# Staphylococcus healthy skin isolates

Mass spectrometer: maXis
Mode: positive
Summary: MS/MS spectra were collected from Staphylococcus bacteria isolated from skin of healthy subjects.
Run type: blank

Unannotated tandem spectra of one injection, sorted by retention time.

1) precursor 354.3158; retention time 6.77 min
strong (>30%): 331.3014 332.3034 354.3177
medium (5-30%): 154.1662 183.0992 295.1014 307.0110 313.2024 313.2841 314.3090 331.2597 332.3947 352.3143
weak (<5%): 331.7406

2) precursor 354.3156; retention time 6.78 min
strong (>30%): 331.3081 332.2823 354.3183
medium (5-30%): 142.9420 196.8706 205.1383 222.0417 231.1495 271.0685 294.2467 299.2579 309.0679 313.2978 319.2527 330.0726 332.3095 346.0929 349.3236

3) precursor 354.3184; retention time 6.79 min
strong (>30%): 331.2986 332.3043
medium (5-30%): 149.1017 162.0350 285.0226 295.2223 307.1173 313.2637 314.2962 315.2363 331.2519 332.0571 332.2664 335.3039

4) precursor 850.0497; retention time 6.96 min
strong (>30%): 807.9987 808.9982
medium (5-30%): 227.9161 230.9288 236.9551 243.9385 245.9412 299.9209 359.9554 476.0274 543.9517 564.9682 568.9185 655.9901 675.9921 693.9805 807.9050 850.0450

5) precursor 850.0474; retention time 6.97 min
strong (>30%): 808.0015 850.0584
medium (5-30%): 245.9379 268.9195 340.9113 349.9727 359.9572 397.0149 411.9020 516.9465 521.9638 543.9092 543.9561 675.8647 675.9867 693.9545 807.2764 808.9888

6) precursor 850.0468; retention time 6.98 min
strong (>30%): 675.9733 807.9997 850.0427
medium (5-30%): 175.9834 181.0842 227.9333 247.0122 320.8372 328.8435 331.9670 359.9350 563.9174 563.9625 583.9570 675.8936 676.9879 808.9534 809.0027

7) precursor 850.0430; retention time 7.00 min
strong (>30%): 807.9979 850.0540
medium (5-30%): 175.9791 250.9109 252.9361 334.9992 359.9002 359.9505 434.7213 469.9204 540.8596 675.9326 675.9839 697.0367 805.4925 807.8363 807.9094 809.0153

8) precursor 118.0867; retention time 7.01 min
strong (>30%): 118.0833
medium (5-30%): 112.9830

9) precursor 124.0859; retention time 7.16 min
strong (>30%): 124.0638 124.0889
medium (5-30%): 123.9317 124.0357

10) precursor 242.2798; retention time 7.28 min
strong (>30%): 95.0858

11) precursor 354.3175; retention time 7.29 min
strong (>30%): 331.3015 332.2991 354.3152
medium (5-30%): 77.0065 121.0678 133.0893 147.0374 230.1338 244.2095 313.2831 314.2797 331.2294 331.3456 349.3112 352.2540
weak (<5%): 347.1771

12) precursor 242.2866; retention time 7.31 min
strong (>30%): 82.9423 121.0965 185.1305
